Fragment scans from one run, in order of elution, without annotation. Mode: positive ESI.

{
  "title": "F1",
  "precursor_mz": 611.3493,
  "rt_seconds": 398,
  "data": {"70.069": 158, "84.050": 29, "86.102": 76, "101.077": 45, "116.078": 30, "120.088": 39, "148.069": 25, "169.144": 57, "171.160": 27, "197.141": 114, "199.156": 43, "201.136": 35, "209.105": 21, "217.147": 24, "227.117": 32, "245.129": 1000, "246.132": 110, "296.216": 127, "297.219": 22, "298.231": 46, "342.203": 80, "344.204": 51, "373.196": 32, "395.290": 131, "396.293": 27, "427.297": 32, "455.294": 55, "472.322": 23, "486.292": 22, "489.325": 21, "492.349": 26, "499.327": 20, "583.361": 39}
}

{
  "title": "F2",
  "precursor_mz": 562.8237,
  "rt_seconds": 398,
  "data": {"70.069": 634, "72.085": 363, "84.050": 150, "86.102": 122, "101.077": 137, "116.078": 82, "118.094": 391, "120.088": 238, "171.160": 514, "195.125": 75, "199.120": 302, "199.157": 493, "211.158": 81, "217.148": 190, "227.118": 409, "229.133": 169, "229.169": 288, "230.128": 108, "245.143": 308, "261.023": 117, "326.192": 104, "342.203": 278, "343.206": 77, "344.204": 1000, "345.207": 179, "358.235": 77, "405.240": 143, "427.298": 81, "454.779": 97, "455.294": 264, "463.783": 534, "464.284": 211, "464.786": 98, "472.272": 130, "472.322": 110, "473.307": 83}
}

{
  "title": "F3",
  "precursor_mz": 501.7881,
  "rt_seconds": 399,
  "data": {"70.069": 621, "71.074": 35, "72.085": 87, "86.102": 283, "110.078": 176, "116.077": 95, "120.087": 75, "127.095": 52, "136.084": 189, "155.092": 147, "178.144": 31, "183.160": 90, "185.177": 248, "186.179": 35, "211.157": 79, "213.173": 219, "217.148": 148, "223.170": 72, "229.169": 1000, "230.173": 159, "233.144": 62, "244.144": 32, "245.144": 111, "251.166": 70, "261.025": 28, "261.142": 57, "286.194": 101, "348.225": 37, "376.245": 70, "383.253": 212, "384.255": 69, "399.228": 42, "419.304": 35, "499.853": 167}
}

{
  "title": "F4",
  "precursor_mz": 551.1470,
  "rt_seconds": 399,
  "data": {"70.069": 118, "72.085": 23, "86.102": 33, "120.088": 25, "123.074": 71, "136.085": 23, "155.091": 21, "199.037": 281, "200.040": 28, "212.010": 111, "213.016": 44, "214.025": 44, "217.147": 20, "227.034": 228, "228.036": 25, "229.169": 95, "230.128": 84, "245.144": 28, "245.999": 97, "261.024": 410, "261.115": 24, "262.027": 48, "263.020": 36, "291.164": 1000, "292.167": 138, "549.166": 23}
}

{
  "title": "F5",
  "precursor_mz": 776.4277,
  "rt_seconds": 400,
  "data": {"70.069": 91, "86.102": 32, "101.077": 31, "148.070": 36, "169.145": 23, "197.141": 61, "209.105": 21, "215.153": 34, "229.170": 27, "230.128": 162, "245.129": 1000, "246.132": 116, "296.216": 102, "298.195": 34, "331.182": 99, "342.203": 58, "355.185": 45, "367.294": 23, "373.196": 28, "395.292": 54, "397.270": 38, "430.257": 28, "455.295": 70, "472.323": 29, "486.301": 28, "496.345": 32, "527.317": 27, "555.367": 21, "583.361": 132, "584.363": 48, "626.390": 52, "627.393": 22, "707.454": 34, "725.465": 310, "726.467": 105, "727.469": 25}
}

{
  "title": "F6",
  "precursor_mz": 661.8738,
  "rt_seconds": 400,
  "data": {"70.069": 119, "84.049": 25, "86.102": 76, "101.077": 41, "148.070": 23, "169.145": 36, "197.141": 32, "199.120": 22, "229.169": 56, "244.145": 42, "245.129": 1000, "246.132": 103, "296.215": 29, "297.208": 26, "298.196": 78, "342.203": 52, "355.184": 23, "373.194": 28, "397.270": 91, "455.294": 43, "496.344": 134, "497.346": 37, "583.361": 35}
}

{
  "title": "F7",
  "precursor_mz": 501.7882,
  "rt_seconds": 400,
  "data": {"70.069": 599, "72.086": 64, "86.102": 280, "110.078": 102, "116.078": 119, "120.088": 97, "127.094": 72, "136.084": 254, "155.091": 193, "183.161": 79, "185.177": 265, "186.179": 47, "197.141": 40, "211.157": 69, "213.173": 243, "217.147": 174, "223.169": 57, "229.169": 1000, "230.172": 135, "233.146": 64, "244.145": 30, "245.145": 137, "251.168": 52, "261.141": 57, "286.193": 129, "302.168": 38, "376.244": 95, "383.254": 299, "384.256": 66, "395.735": 31, "399.227": 53, "408.216": 28, "499.854": 164}
}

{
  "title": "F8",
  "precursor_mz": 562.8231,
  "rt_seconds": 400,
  "data": {"70.069": 612, "72.085": 324, "84.049": 104, "86.102": 124, "101.077": 67, "118.094": 318, "120.088": 170, "126.063": 65, "171.160": 411, "183.160": 56, "195.125": 97, "199.120": 249, "199.156": 390, "217.148": 157, "226.133": 67, "227.117": 303, "229.132": 150, "229.169": 250, "230.128": 81, "244.146": 94, "245.142": 250, "247.145": 59, "261.024": 95, "326.191": 88, "342.203": 250, "344.203": 1000, "345.207": 170, "358.236": 87, "405.239": 122, "427.297": 68, "455.294": 197, "463.782": 445, "464.284": 191, "464.780": 64, "472.270": 107, "472.325": 117}
}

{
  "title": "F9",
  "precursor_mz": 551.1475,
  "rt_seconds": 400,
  "data": {"70.069": 109, "120.088": 22, "123.074": 78, "136.085": 20, "181.097": 26, "183.160": 21, "199.037": 293, "200.040": 28, "212.009": 120, "213.016": 39, "214.025": 33, "217.146": 20, "227.033": 222, "228.038": 21, "229.170": 81, "230.128": 90, "245.122": 25, "245.143": 31, "245.999": 112, "261.024": 379, "261.114": 29, "262.027": 53, "263.020": 36, "291.163": 1000, "292.166": 150, "549.164": 23}
}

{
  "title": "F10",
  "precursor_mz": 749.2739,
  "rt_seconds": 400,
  "data": {"70.069": 476, "71.072": 32, "86.102": 249, "116.078": 196, "120.088": 30, "136.084": 221, "183.161": 170, "199.037": 67, "211.157": 315, "212.160": 35, "215.152": 38, "227.034": 90, "229.169": 60, "230.127": 33, "231.127": 34, "233.143": 1000, "234.147": 162, "245.128": 39, "261.023": 497, "261.140": 429, "262.026": 55, "262.143": 69, "263.020": 44, "263.155": 46, "279.152": 212, "280.155": 30, "374.231": 62, "376.210": 476, "377.213": 104, "469.275": 36, "489.303": 113, "490.304": 31, "604.349": 44, "632.348": 251, "633.350": 115, "747.419": 161}
}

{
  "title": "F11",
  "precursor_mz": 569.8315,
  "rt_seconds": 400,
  "data": {"70.069": 493, "72.085": 121, "84.050": 90, "86.102": 290, "101.077": 68, "116.079": 55, "120.088": 139, "126.063": 46, "132.110": 108, "171.160": 141, "183.160": 70, "185.176": 202, "195.127": 64, "199.120": 88, "199.157": 144, "211.157": 85, "213.173": 325, "214.176": 46, "217.148": 110, "227.118": 154, "229.169": 165, "230.129": 161, "244.145": 169, "245.129": 1000, "246.133": 158, "310.233": 45, "312.249": 219, "342.203": 163, "358.220": 286, "359.226": 68, "427.298": 66, "455.293": 131, "470.790": 112, "471.291": 61, "472.319": 55, "486.291": 87}
}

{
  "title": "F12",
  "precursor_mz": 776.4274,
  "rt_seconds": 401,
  "data": {"70.070": 101, "86.101": 40, "101.077": 36, "148.070": 30, "169.144": 30, "197.141": 56, "209.105": 29, "215.153": 56, "217.148": 24, "229.170": 36, "230.128": 159, "244.144": 22, "245.129": 1000, "246.132": 118, "296.216": 95, "297.219": 22, "331.183": 107, "342.203": 49, "355.185": 47, "356.169": 25, "373.196": 23, "395.291": 58, "397.269": 40, "430.257": 23, "455.294": 66, "472.323": 22, "496.343": 27, "527.317": 24, "583.361": 126, "584.364": 48, "626.391": 54, "707.452": 32, "725.464": 275, "726.467": 104, "727.471": 29, "774.468": 22}
}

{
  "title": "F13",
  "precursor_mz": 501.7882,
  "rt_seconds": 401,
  "data": {"70.069": 511, "71.072": 30, "72.085": 89, "86.102": 309, "110.078": 116, "115.094": 34, "116.078": 90, "120.088": 107, "127.095": 45, "132.110": 27, "136.085": 252, "155.091": 131, "183.162": 78, "185.176": 278, "186.180": 41, "211.158": 68, "213.173": 289, "214.176": 30, "217.147": 193, "223.170": 52, "229.169": 1000, "230.173": 132, "233.144": 56, "244.146": 45, "245.143": 115, "251.166": 66, "261.023": 45, "261.142": 69, "286.193": 114, "376.249": 62, "383.253": 302, "384.258": 60, "399.229": 52, "436.265": 29, "499.853": 133}
}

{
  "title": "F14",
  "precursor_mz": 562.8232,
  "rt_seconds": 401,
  "data": {"70.069": 652, "72.085": 396, "84.050": 116, "86.102": 145, "101.077": 105, "116.078": 67, "118.094": 386, "120.088": 199, "171.160": 403, "183.161": 68, "195.125": 87, "199.120": 224, "199.156": 480, "217.147": 161, "227.117": 328, "229.133": 130, "229.170": 325, "230.130": 110, "244.143": 72, "245.143": 279, "247.145": 66, "326.193": 82, "342.203": 334, "343.205": 81, "344.204": 1000, "345.206": 160, "358.234": 76, "405.238": 156, "427.298": 93, "455.294": 190, "456.298": 74, "463.781": 376, "464.283": 176, "472.269": 85, "472.322": 116, "504.313": 61}
}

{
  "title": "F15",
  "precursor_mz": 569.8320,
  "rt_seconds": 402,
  "data": {"70.069": 369, "72.085": 148, "84.049": 79, "86.102": 270, "101.077": 66, "120.088": 129, "126.064": 53, "132.110": 134, "136.085": 49, "171.160": 149, "183.161": 63, "185.177": 179, "195.125": 58, "197.141": 65, "199.120": 105, "199.156": 184, "211.157": 81, "213.173": 246, "217.147": 104, "227.117": 156, "229.169": 197, "230.128": 124, "243.150": 51, "244.145": 174, "245.129": 1000, "246.133": 105, "312.247": 217, "342.202": 186, "358.221": 362, "359.226": 69, "427.298": 61, "455.293": 137, "470.789": 165, "471.292": 95, "472.320": 68, "486.292": 72}
}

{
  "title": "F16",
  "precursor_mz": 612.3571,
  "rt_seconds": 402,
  "data": {"70.069": 435, "72.085": 132, "84.050": 61, "86.102": 165, "101.077": 64, "116.078": 210, "118.094": 70, "120.088": 104, "169.144": 80, "171.160": 257, "183.162": 58, "197.140": 144, "199.120": 125, "199.157": 336, "201.136": 174, "211.157": 89, "212.116": 89, "217.146": 83, "227.116": 181, "229.133": 84, "229.169": 78, "230.128": 161, "245.129": 1000, "246.132": 130, "296.216": 110, "298.231": 404, "299.234": 68, "342.203": 144, "344.204": 393, "345.206": 66, "395.291": 98, "427.296": 60, "455.294": 106, "499.327": 115, "499.828": 71, "583.361": 101}
}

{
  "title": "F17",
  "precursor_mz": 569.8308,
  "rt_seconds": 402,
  "data": {"70.069": 442, "72.085": 101, "84.050": 60, "86.102": 270, "101.078": 65, "116.078": 77, "120.089": 150, "132.110": 159, "136.084": 74, "171.160": 187, "183.161": 81, "185.176": 207, "195.124": 61, "197.142": 58, "199.120": 103, "199.157": 223, "211.157": 77, "213.173": 301, "217.147": 119, "227.118": 181, "229.169": 191, "230.128": 91, "244.145": 187, "245.129": 1000, "246.134": 161, "312.248": 237, "342.203": 223, "358.221": 427, "359.226": 101, "405.238": 63, "427.297": 72, "455.294": 134, "470.789": 143, "471.292": 102, "472.323": 83, "486.288": 78}
}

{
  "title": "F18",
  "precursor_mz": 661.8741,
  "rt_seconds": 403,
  "data": {"70.069": 256, "72.085": 51, "84.049": 27, "86.101": 131, "101.077": 50, "110.078": 29, "116.078": 32, "147.085": 25, "169.144": 75, "183.161": 32, "185.177": 65, "197.141": 66, "199.120": 43, "209.105": 27, "211.158": 26, "213.172": 37, "217.147": 33, "227.117": 62, "229.169": 175, "230.128": 88, "244.145": 111, "245.128": 1000, "246.132": 101, "251.169": 25, "296.216": 38, "298.194": 64, "342.202": 54, "344.205": 45, "363.200": 33, "395.290": 24, "397.270": 87, "455.295": 49, "476.291": 32, "496.345": 127, "497.345": 38, "583.358": 40}
}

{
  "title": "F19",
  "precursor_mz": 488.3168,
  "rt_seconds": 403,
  "data": {"70.070": 472, "72.085": 90, "86.102": 227, "115.093": 81, "116.077": 131, "169.146": 125, "183.161": 60, "185.176": 174, "197.140": 109, "198.137": 94, "211.157": 62, "213.173": 150, "215.152": 62, "226.134": 300, "229.169": 1000, "230.172": 145, "310.232": 54, "339.224": 88, "382.264": 66}
}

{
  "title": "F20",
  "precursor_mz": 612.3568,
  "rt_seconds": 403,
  "data": {"70.069": 458, "72.085": 174, "86.102": 168, "101.077": 78, "110.078": 66, "116.078": 253, "118.094": 77, "120.088": 164, "169.144": 77, "171.160": 380, "183.161": 93, "197.141": 123, "199.120": 157, "199.157": 582, "201.136": 198, "211.158": 77, "212.116": 129, "217.148": 100, "227.117": 229, "229.133": 131, "229.168": 85, "230.128": 203, "245.129": 1000, "246.132": 112, "296.217": 104, "298.231": 583, "299.235": 92, "342.204": 182, "344.203": 603, "345.206": 94, "395.290": 133, "455.295": 135, "499.326": 106, "499.829": 77, "553.849": 70, "583.360": 109}
}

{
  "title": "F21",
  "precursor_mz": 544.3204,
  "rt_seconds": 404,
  "data": {"70.069": 507, "86.102": 146, "110.078": 277, "116.078": 1000, "120.088": 107, "127.094": 325, "155.091": 395, "183.161": 190, "211.157": 87, "217.148": 78, "223.167": 58, "229.169": 245, "230.128": 73, "245.145": 63, "251.165": 94, "261.025": 61, "274.020": 95, "279.164": 86, "302.169": 86, "326.228": 66, "348.225": 119, "392.253": 64, "486.818": 58, "487.317": 49}
}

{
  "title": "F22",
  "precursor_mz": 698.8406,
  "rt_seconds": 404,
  "data": {"70.069": 301, "72.084": 51, "86.101": 121, "116.078": 143, "120.088": 63, "129.110": 67, "133.068": 64, "155.091": 65, "183.161": 80, "197.141": 48, "199.036": 69, "211.157": 92, "213.100": 68, "213.136": 51, "215.153": 70, "217.146": 77, "226.132": 194, "227.033": 137, "227.116": 82, "229.169": 273, "230.128": 827, "231.131": 95, "244.143": 91, "245.130": 209, "261.023": 1000, "262.026": 112, "263.021": 120, "326.230": 55, "339.224": 93, "344.205": 157, "468.276": 119, "544.354": 70, "544.853": 55, "581.367": 85, "696.442": 112, "696.947": 94}
}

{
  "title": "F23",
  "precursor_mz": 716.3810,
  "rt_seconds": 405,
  "data": {"70.069": 746, "72.085": 74, "86.102": 239, "110.078": 76, "116.078": 122, "120.088": 147, "127.094": 248, "136.084": 63, "147.085": 57, "155.091": 498, "183.161": 1000, "184.164": 121, "188.081": 61, "200.151": 67, "205.110": 112, "211.157": 445, "215.152": 212, "217.145": 248, "226.134": 98, "228.148": 65, "229.170": 293, "230.127": 108, "244.145": 213, "245.142": 243, "279.162": 85, "284.155": 176, "302.168": 82, "318.200": 75, "326.228": 91, "345.177": 76, "363.189": 91, "415.261": 126}
}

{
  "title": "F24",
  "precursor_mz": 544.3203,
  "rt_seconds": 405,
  "data": {"70.069": 462, "86.102": 176, "110.078": 283, "115.095": 35, "116.078": 1000, "120.088": 119, "127.095": 462, "141.110": 44, "155.091": 388, "183.161": 175, "211.156": 96, "217.147": 72, "223.168": 74, "228.186": 39, "229.169": 150, "230.128": 49, "245.143": 43, "251.166": 114, "261.024": 38, "261.148": 40, "274.021": 70, "279.163": 102, "302.169": 85, "326.229": 74, "348.226": 116, "392.254": 77, "486.818": 102}
}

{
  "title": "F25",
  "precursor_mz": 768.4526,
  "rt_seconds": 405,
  "data": {"70.069": 710, "86.102": 283, "110.078": 133, "115.094": 192, "116.078": 472, "120.089": 192, "173.138": 422, "183.160": 396, "198.138": 188, "201.137": 193, "211.157": 817, "215.153": 735, "226.133": 1000, "229.169": 892, "230.129": 429, "244.145": 884, "245.130": 560, "261.021": 160, "263.156": 349, "277.020": 280, "326.228": 298, "340.182": 789, "344.202": 155, "425.279": 226, "453.274": 337, "473.304": 263, "684.378": 221}
}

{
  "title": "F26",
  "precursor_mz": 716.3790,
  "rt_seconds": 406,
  "data": {"70.069": 760, "72.086": 56, "84.049": 62, "86.102": 272, "110.078": 107, "115.094": 72, "116.078": 110, "120.089": 170, "127.094": 312, "155.091": 458, "156.092": 78, "183.160": 1000, "184.164": 140, "197.140": 67, "205.109": 115, "211.157": 602, "212.157": 90, "215.153": 197, "217.144": 406, "226.133": 93, "229.169": 412, "230.128": 170, "244.144": 261, "245.140": 321, "261.023": 96, "274.171": 80, "277.146": 75, "284.157": 211, "318.201": 115, "326.228": 129, "337.245": 68, "345.177": 111, "371.232": 83, "399.229": 93, "415.258": 173}
}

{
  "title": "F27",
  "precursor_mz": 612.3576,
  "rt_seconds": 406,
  "data": {"70.069": 531, "72.085": 256, "86.102": 213, "101.077": 116, "116.078": 181, "118.093": 159, "120.088": 217, "169.144": 84, "171.160": 540, "183.161": 96, "195.124": 86, "197.141": 151, "199.121": 302, "199.156": 959, "200.159": 100, "201.135": 146, "212.116": 91, "217.146": 131, "227.117": 398, "229.132": 222, "229.168": 131, "230.128": 225, "245.129": 979, "246.134": 133, "247.145": 93, "296.215": 117, "298.231": 1000, "299.234": 171, "342.203": 289, "344.203": 996, "345.206": 184, "395.291": 114, "427.298": 103, "455.293": 228, "499.325": 87, "583.361": 185}
}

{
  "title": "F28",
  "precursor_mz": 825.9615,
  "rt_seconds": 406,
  "data": {"70.069": 158, "86.102": 124, "101.077": 55, "120.088": 69, "197.141": 110, "199.121": 111, "215.151": 66, "227.116": 312, "229.132": 112, "229.169": 385, "230.128": 395, "231.131": 59, "244.143": 193, "245.129": 112, "247.146": 79, "261.024": 60, "296.215": 171, "297.217": 62, "298.197": 70, "331.182": 184, "342.203": 82, "344.203": 1000, "345.206": 173, "395.289": 119, "397.270": 92, "583.360": 268, "626.389": 108, "707.455": 79, "725.464": 569, "726.466": 199, "822.971": 75}
}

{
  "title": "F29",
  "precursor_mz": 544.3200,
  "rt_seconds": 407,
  "data": {"70.069": 439, "86.102": 119, "110.078": 332, "116.078": 1000, "117.082": 66, "120.088": 109, "127.094": 432, "128.097": 30, "136.083": 42, "138.074": 43, "141.112": 29, "155.091": 413, "156.092": 26, "183.161": 145, "184.163": 28, "195.161": 31, "211.157": 112, "217.147": 65, "223.169": 87, "229.168": 121, "230.127": 25, "245.143": 69, "251.166": 95, "261.149": 35, "272.192": 30, "274.173": 35, "279.162": 92, "302.169": 113, "326.227": 52, "348.225": 123, "392.253": 87, "399.230": 28, "461.316": 40, "486.817": 87, "487.317": 46}
}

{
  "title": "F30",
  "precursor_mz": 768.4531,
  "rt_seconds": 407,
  "data": {"70.069": 781, "86.102": 417, "115.093": 170, "116.078": 372, "120.089": 161, "147.085": 157, "173.139": 417, "183.160": 376, "198.138": 249, "211.158": 803, "215.153": 605, "217.146": 317, "226.133": 780, "229.170": 874, "230.128": 490, "244.144": 977, "245.143": 493, "261.024": 202, "263.156": 608, "277.020": 568, "326.229": 392, "340.184": 1000, "449.279": 178, "453.273": 317, "473.307": 270, "684.383": 229, "766.466": 349}
}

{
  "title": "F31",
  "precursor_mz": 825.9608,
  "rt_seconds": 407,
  "data": {"70.070": 131, "86.101": 73, "101.077": 51, "120.090": 47, "169.144": 61, "183.160": 67, "197.140": 100, "199.120": 130, "211.159": 55, "215.154": 71, "227.117": 330, "228.119": 54, "229.132": 102, "229.169": 241, "230.129": 347, "244.144": 123, "245.143": 113, "247.144": 90, "296.215": 155, "298.196": 57, "326.192": 55, "331.182": 177, "342.202": 60, "344.204": 1000, "345.207": 172, "395.289": 104, "397.271": 54, "455.294": 85, "472.271": 57, "496.345": 63, "583.360": 174, "584.362": 98, "626.391": 88, "725.464": 523, "726.467": 219, "823.472": 121}
}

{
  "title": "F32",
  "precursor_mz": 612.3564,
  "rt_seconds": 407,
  "data": {"70.069": 513, "72.085": 289, "86.102": 146, "101.077": 126, "116.078": 129, "118.094": 157, "120.088": 203, "169.145": 84, "171.160": 516, "197.141": 116, "199.121": 293, "199.156": 968, "200.159": 102, "201.136": 114, "217.147": 100, "227.117": 427, "229.132": 181, "229.169": 123, "230.129": 187, "245.130": 735, "246.134": 88, "247.144": 83, "298.231": 1000, "299.233": 167, "326.192": 93, "342.202": 250, "344.203": 979, "345.207": 142, "358.233": 82, "395.291": 150, "427.296": 118, "455.294": 182, "472.270": 79, "472.321": 106, "553.852": 89, "583.362": 168}
}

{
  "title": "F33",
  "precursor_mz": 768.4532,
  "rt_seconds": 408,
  "data": {"70.069": 712, "86.102": 250, "110.078": 231, "116.077": 571, "120.088": 155, "173.139": 394, "183.160": 303, "198.136": 282, "211.158": 762, "215.153": 512, "217.148": 390, "226.133": 788, "229.169": 1000, "230.127": 451, "230.173": 157, "244.144": 595, "245.144": 395, "261.024": 161, "261.107": 157, "263.156": 802, "264.158": 180, "277.020": 409, "325.205": 127, "326.228": 350, "340.184": 845, "360.216": 161, "425.277": 190, "453.275": 420, "558.372": 197}
}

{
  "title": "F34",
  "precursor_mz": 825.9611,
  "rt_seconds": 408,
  "data": {"70.069": 112, "86.102": 59, "169.143": 55, "197.141": 90, "199.119": 91, "215.153": 78, "227.116": 348, "228.120": 53, "229.133": 127, "229.170": 254, "230.127": 375, "231.131": 59, "244.145": 118, "245.130": 115, "247.144": 68, "296.215": 157, "298.196": 53, "326.192": 60, "331.181": 182, "342.203": 59, "344.203": 1000, "345.206": 206, "395.289": 103, "397.271": 76, "430.257": 66, "455.292": 71, "496.347": 65, "527.317": 55, "583.358": 257, "584.364": 92, "626.390": 102, "707.452": 100, "725.463": 622, "726.466": 209, "823.479": 81}
}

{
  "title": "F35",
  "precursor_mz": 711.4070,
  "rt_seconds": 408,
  "data": {"70.070": 444, "72.085": 64, "84.049": 51, "86.102": 260, "101.077": 75, "116.077": 114, "120.089": 84, "169.145": 95, "183.161": 91, "197.141": 65, "199.120": 205, "211.157": 103, "215.154": 103, "217.148": 150, "226.135": 61, "227.117": 447, "229.134": 135, "229.169": 248, "230.128": 294, "244.144": 283, "245.131": 154, "247.144": 124, "296.217": 89, "298.194": 172, "326.225": 74, "331.182": 95, "342.204": 86, "344.203": 1000, "345.207": 177, "397.270": 194, "428.242": 203, "429.247": 68, "455.296": 77, "496.345": 303, "583.360": 132, "711.404": 275}
}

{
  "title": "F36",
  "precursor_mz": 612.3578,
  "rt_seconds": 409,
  "data": {"70.069": 440, "72.085": 235, "86.101": 147, "101.077": 77, "116.077": 97, "118.094": 135, "120.088": 171, "169.143": 91, "171.160": 502, "195.124": 85, "197.141": 92, "199.120": 252, "199.157": 828, "200.159": 85, "217.147": 92, "227.117": 398, "229.132": 210, "229.169": 113, "230.129": 153, "245.129": 680, "246.137": 102, "247.145": 73, "296.216": 100, "298.231": 924, "299.234": 148, "326.193": 90, "342.202": 240, "344.203": 1000, "345.207": 221, "358.235": 77, "395.289": 146, "427.297": 78, "455.294": 179, "472.320": 84, "583.360": 153, "584.366": 74}
}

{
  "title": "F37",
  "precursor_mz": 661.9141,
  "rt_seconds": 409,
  "data": {"70.069": 168, "72.085": 26, "86.102": 104, "101.077": 32, "110.078": 46, "116.077": 34, "130.058": 28, "147.086": 157, "169.144": 60, "183.160": 47, "197.140": 83, "199.119": 63, "211.156": 68, "217.146": 35, "223.170": 61, "227.117": 151, "229.133": 33, "229.168": 120, "230.128": 50, "244.144": 1000, "245.129": 194, "245.147": 178, "246.139": 38, "247.144": 33, "251.166": 101, "296.215": 65, "310.231": 57, "342.204": 44, "344.203": 252, "345.206": 47, "395.290": 56, "421.307": 28, "440.279": 60, "455.294": 42, "461.317": 43, "496.346": 26}
}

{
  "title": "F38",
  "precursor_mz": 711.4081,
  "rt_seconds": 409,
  "data": {"70.069": 294, "84.050": 62, "86.102": 178, "101.077": 74, "116.078": 68, "120.087": 66, "183.160": 66, "197.141": 64, "199.120": 222, "211.156": 78, "215.151": 51, "226.134": 47, "227.117": 337, "229.132": 109, "229.169": 199, "230.128": 272, "242.166": 49, "244.144": 214, "245.145": 95, "261.023": 52, "263.156": 49, "298.195": 157, "326.193": 55, "326.229": 74, "331.183": 56, "342.202": 86, "344.203": 1000, "345.207": 182, "397.270": 148, "428.240": 167, "429.242": 49, "455.292": 50, "496.344": 222, "497.348": 79, "583.359": 96, "711.407": 188}
}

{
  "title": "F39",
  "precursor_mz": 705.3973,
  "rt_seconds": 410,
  "data": {"70.069": 195, "86.102": 46, "116.078": 39, "120.088": 21, "133.069": 44, "155.092": 70, "183.160": 82, "197.141": 51, "211.157": 40, "213.101": 61, "213.137": 24, "215.152": 37, "229.169": 277, "230.128": 1000, "231.130": 116, "244.145": 77, "252.149": 20, "261.025": 23, "263.156": 37, "310.233": 60, "337.247": 59, "344.203": 29, "360.214": 44, "365.241": 66, "409.304": 35, "530.330": 73}
}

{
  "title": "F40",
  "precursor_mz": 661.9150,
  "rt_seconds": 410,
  "data": {"70.069": 228, "72.085": 26, "86.101": 85, "101.078": 24, "110.078": 38, "116.078": 30, "147.085": 163, "169.144": 67, "183.161": 45, "197.141": 90, "199.121": 97, "211.157": 76, "215.152": 25, "217.147": 24, "223.169": 57, "227.117": 154, "229.133": 47, "229.169": 85, "230.128": 58, "244.144": 1000, "245.130": 209, "246.134": 23, "251.166": 95, "296.217": 90, "308.217": 26, "310.232": 52, "342.203": 45, "344.204": 270, "345.207": 46, "395.292": 83, "421.310": 36, "440.279": 67, "455.293": 40, "461.318": 36, "553.367": 24, "583.361": 37}
}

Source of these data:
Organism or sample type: Burkholderia
Acquired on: impact
Genotype: wild type
Strain: Burkholderia cenocepacia J2315
Extract: solid-phase extraction
Medium: LB
Title: Burkholderia trimethoprim LB
